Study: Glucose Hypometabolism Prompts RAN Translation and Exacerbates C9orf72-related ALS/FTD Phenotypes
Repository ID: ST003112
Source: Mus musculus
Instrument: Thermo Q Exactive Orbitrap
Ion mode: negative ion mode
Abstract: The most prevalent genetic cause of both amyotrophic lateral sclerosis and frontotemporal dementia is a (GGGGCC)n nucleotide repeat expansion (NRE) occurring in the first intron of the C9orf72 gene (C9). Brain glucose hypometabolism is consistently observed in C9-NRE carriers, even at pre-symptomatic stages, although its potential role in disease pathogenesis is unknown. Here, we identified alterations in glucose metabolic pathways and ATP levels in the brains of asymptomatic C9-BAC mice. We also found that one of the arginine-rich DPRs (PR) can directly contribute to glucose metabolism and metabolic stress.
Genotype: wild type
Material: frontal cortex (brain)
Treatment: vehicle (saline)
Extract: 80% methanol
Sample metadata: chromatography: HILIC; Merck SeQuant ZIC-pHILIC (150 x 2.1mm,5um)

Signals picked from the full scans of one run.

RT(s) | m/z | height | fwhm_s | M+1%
501 | 308.996 | 7.1e4 | 11 | -
501 | 325.967 | 4.5e4 | 15 | -
501 | 315.032 | 4.1e4 | 12 | -
501 | 240.969 | 3.8e4 | 17 | -
501 | 257.175 | 3.2e4 | 40 | -
501 | 332.132 | 2.4e4 | 7 | -
501 | 551.240 | 2.3e4 | 13 | -
501 | 361.063 | 2.2e4 | 12 | -
502 | 325.041 | 2.0e5 | 13 | 10
502 | 147.066 | 6.1e4 | 17 | -
502 | 176.056 | 5.2e4 | 16 | -
502 | 202.026 | 4.5e4 | 17 | -
502 | 163.003 | 3.1e4 | 66 | -
502 | 271.068 | 2.8e4 | 6 | -
502 | 179.045 | 2.4e4 | 18 | -
503 | 319.078 | 1.6e5 | 18 | -
503 | 129.032 | 7.8e4 | 15 | -
503 | 125.900 | 7.1e4 | 15 | -
503 | 121.039 | 5.3e4 | 33 | -
503 | 292.041 | 4.8e4 | 12 | -
503 | 257.077 | 4.3e4 | 10 | -
503 | 311.062 | 3.2e4 | 5 | -
503 | 141.022 | 3.1e4 | 12 | -
503 | 155.071 | 3.1e4 | 83 | -
503 | 185.045 | 2.6e4 | 52 | -
503 | 163.061 | 2.5e4 | 24 | -
503 | 391.020 | 2.1e4 | 13 | -
504 | 210.038 | 2.4e5 | 16 | 10
504 | 156.001 | 1.1e5 | 39 | -
504 | 279.059 | 8.4e4 | 10 | -
504 | 89.015 | 6.5e4 | 9 | -
504 | 302.999 | 5.7e4 | 12 | -
504 | 303.997 | 4.2e4 | 10 | -
504 | 326.018 | 3.2e4 | 12 | -
504 | 115.076 | 3.0e4 | 27 | -
504 | 89.140 | 2.8e4 | 21 | -
504 | 489.178 | 2.8e4 | 11 | -
504 | 159.102 | 2.7e4 | 60 | -
506 | 128.030 | 1.3e5 | 13 | -
506 | 136.991 | 9.1e4 | 36 | -
506 | 151.074 | 8.4e4 | 15 | -
506 | 321.051 | 8.4e4 | 7 | -
506 | 128.074 | 7.3e4 | 15 | -
506 | 343.053 | 6.0e4 | 19 | -
506 | 379.977 | 5.4e4 | 12 | -
506 | 172.025 | 2.8e4 | 15 | -
506 | 182.013 | 2.7e4 | 9 | -
507 | 347.154 | 8.6e4 | 11 | -
507 | 127.998 | 5.3e4 | 18 | -
507 | 151.051 | 5.2e4 | 118 | -
507 | 150.978 | 4.9e4 | 17 | -
507 | 354.045 | 3.5e4 | 11 | -
507 | 187.108 | 3.5e4 | 9 | -
507 | 320.081 | 3.2e4 | 13 | -
507 | 112.023 | 3.2e4 | 11 | -
507 | 172.061 | 2.9e4 | 6 | -
507 | 328.974 | 2.5e4 | 5 | -
507 | 193.024 | 2.4e4 | 16 | -
507 | 151.016 | 2.3e4 | 9 | -
507 | 171.013 | 2.1e4 | 7 | -
507 | 278.124 | 2.0e4 | 31 | -
508 | 307.043 | 1.8e5 | 7 | -
508 | 347.036 | 1.3e5 | 9 | -
508 | 209.030 | 1.3e5 | 15 | -
508 | 224.023 | 4.2e4 | 16 | -
508 | 221.024 | 4.1e4 | 22 | -
508 | 289.140 | 3.2e4 | 6 | -
508 | 150.017 | 2.8e4 | 19 | -
508 | 476.196 | 2.8e4 | 10 | -
508 | 134.025 | 2.2e4 | 39 | -
509 | 89.047 | 1.8e5 | 6 | -
509 | 302.122 | 6.9e4 | 10 | -
509 | 151.076 | 4.3e4 | 7 | -
509 | 283.043 | 4.0e4 | 5 | -
509 | 92.975 | 3.6e4 | 90 | -
509 | 139.007 | 2.4e4 | 6 | -
509 | 265.030 | 2.1e4 | 6 | -
509 | 258.920 | 2.1e4 | 13 | -
510 | 131.010 | 1.8e5 | 7 | -
510 | 323.037 | 5.7e4 | 7 | -
510 | 339.105 | 4.2e4 | 5 | -
510 | 150.002 | 3.9e4 | 122 | -
510 | 218.139 | 3.7e4 | 9 | -
510 | 139.051 | 3.7e4 | 18 | -
510 | 112.015 | 3.1e4 | 49 | -
510 | 250.129 | 2.9e4 | 10 | -
510 | 204.124 | 2.6e4 | 6 | -
510 | 183.027 | 2.5e4 | 10 | -
510 | 412.109 | 2.3e4 | 10 | -
510 | 138.056 | 2.2e4 | 58 | -
510 | 255.012 | 2.1e4 | 42 | -
512 | 256.059 | 8.1e4 | 12 | -
512 | 372.116 | 4.3e4 | 9 | -
512 | 258.056 | 3.2e4 | 12 | -
512 | 196.074 | 3.0e4 | 6 | -
513 | 206.103 | 3.3e5 | 10 | 9
513 | 349.125 | 3.2e5 | 9 | 18
513 | 303.054 | 6.3e4 | 6 | -
513 | 352.124 | 3.9e4 | 12 | -
513 | 379.099 | 3.5e4 | 10 | -
513 | 338.109 | 3.1e4 | 9 | -
513 | 286.077 | 3.1e4 | 11 | -
513 | 205.071 | 3.0e4 | 15 | -
513 | 253.093 | 2.3e4 | 15 | -
513 | 248.924 | 2.3e4 | 7 | -
513 | 135.050 | 2.0e4 | 42 | -
514 | 263.097 | 2.3e5 | 5 | -
514 | 280.103 | 1.7e5 | 7 | -
514 | 220.082 | 1.5e5 | 6 | -
514 | 189.088 | 1.5e5 | 10 | -
514 | 347.025 | 1.2e5 | 7 | -
514 | 174.012 | 1.0e5 | 18 | 21
514 | 223.082 | 9.6e4 | 7 | -
514 | 234.033 | 8.4e4 | 35 | -
514 | 169.098 | 8.2e4 | 10 | -
514 | 308.098 | 7.5e4 | 6 | -
514 | 209.066 | 6.6e4 | 10 | -
514 | 130.014 | 6.4e4 | 20 | -
514 | 263.041 | 5.8e4 | 7 | -
514 | 319.089 | 5.3e4 | 5 | -
514 | 145.062 | 4.7e4 | 9 | -
514 | 219.098 | 4.5e4 | 7 | -
514 | 266.088 | 4.2e4 | 7 | -
514 | 364.052 | 3.9e4 | 7 | -
514 | 198.090 | 3.9e4 | 6 | -
514 | 191.039 | 3.4e4 | 7 | -
514 | 310.114 | 3.4e4 | 5 | -
514 | 202.072 | 3.2e4 | 11 | -
514 | 100.040 | 3.1e4 | 12 | -
514 | 189.051 | 3.1e4 | 9 | -
514 | 252.145 | 2.8e4 | 5 | -
514 | 250.057 | 2.6e4 | 13 | -
514 | 172.025 | 2.2e4 | 44 | -
515 | 194.103 | 2.9e5 | 7 | 10
515 | 361.089 | 5.1e4 | 6 | -
515 | 169.062 | 3.0e4 | 58 | -
515 | 88.012 | 2.5e4 | 72 | -
515 | 401.156 | 2.5e4 | 7 | -
515 | 185.056 | 2.5e4 | 19 | -
515 | 336.093 | 2.5e4 | 11 | -
515 | 195.044 | 2.4e4 | 10 | -
515 | 154.062 | 2.3e4 | 6 | -
515 | 165.030 | 2.1e4 | 36 | -
517 | 125.900 | 6.4e4 | 10 | -
517 | 343.187 | 6.3e4 | 10 | -
517 | 354.083 | 4.5e4 | 16 | -
517 | 329.171 | 3.1e4 | 9 | -
517 | 372.093 | 2.7e4 | 16 | -
518 | 89.046 | 1.6e5 | 10 | -
518 | 209.004 | 4.5e4 | 25 | -
518 | 479.207 | 3.3e4 | 12 | -
518 | 284.990 | 3.2e4 | 21 | -
518 | 253.050 | 2.8e4 | 10 | -
518 | 249.055 | 2.5e4 | 10 | -
518 | 213.013 | 2.4e4 | 15 | -
519 | 143.991 | 7.9e4 | 15 | -
519 | 272.062 | 5.7e4 | 10 | -
519 | 299.073 | 2.4e4 | 7 | -
519 | 668.342 | 2.3e4 | 16 | 81
519 | 180.059 | 2.1e4 | 7 | -
520 | 253.031 | 2.8e5 | 16 | 10
520 | 132.982 | 2.9e4 | 75 | -
520 | 89.035 | 2.9e4 | 5 | -
520 | 138.030 | 2.3e4 | 14 | -
521 | 80.975 | 8.7e4 | 24 | -
521 | 265.044 | 6.1e4 | 9 | -
521 | 237.950 | 5.0e4 | 14 | -
521 | 160.977 | 4.0e4 | 18 | -
521 | 106.022 | 3.7e4 | 28 | -
521 | 195.051 | 2.5e4 | 23 | -
521 | 251.015 | 2.3e4 | 11 | -
523 | 262.069 | 1.4e5 | 14 | 10
523 | 383.122 | 6.6e4 | 9 | -
524 | 202.987 | 3.4e5 | 23 | 6
524 | 163.025 | 3.3e5 | 25 | -
524 | 242.051 | 2.4e5 | 14 | -
524 | 188.971 | 1.1e5 | 15 | -
524 | 248.054 | 9.2e4 | 13 | -
524 | 300.020 | 6.2e4 | 18 | -
524 | 282.010 | 5.9e4 | 21 | -
524 | 172.994 | 4.0e4 | 13 | -
524 | 344.072 | 4.0e4 | 14 | -
524 | 118.918 | 3.3e4 | 15 | -
524 | 129.976 | 3.2e4 | 12 | -
524 | 330.057 | 3.0e4 | 13 | -
524 | 231.023 | 3.0e4 | 8 | -
524 | 196.011 | 3.0e4 | 19 | -
524 | 199.072 | 2.9e4 | 10 | -
524 | 141.985 | 2.7e4 | 25 | -
524 | 360.130 | 2.3e4 | 11 | -
524 | 128.959 | 2.2e4 | 15 | -
525 | 313.931 | 2.0e5 | 13 | -
525 | 187.010 | 1.5e5 | 24 | -
525 | 236.953 | 8.0e4 | 14 | 22
525 | 225.061 | 7.2e4 | 25 | -
525 | 142.975 | 7.2e4 | 29 | -
525 | 193.035 | 5.7e4 | 26 | -
525 | 263.999 | 5.4e4 | 19 | -
525 | 354.031 | 4.6e4 | 15 | -
525 | 314.930 | 4.4e4 | 11 | -
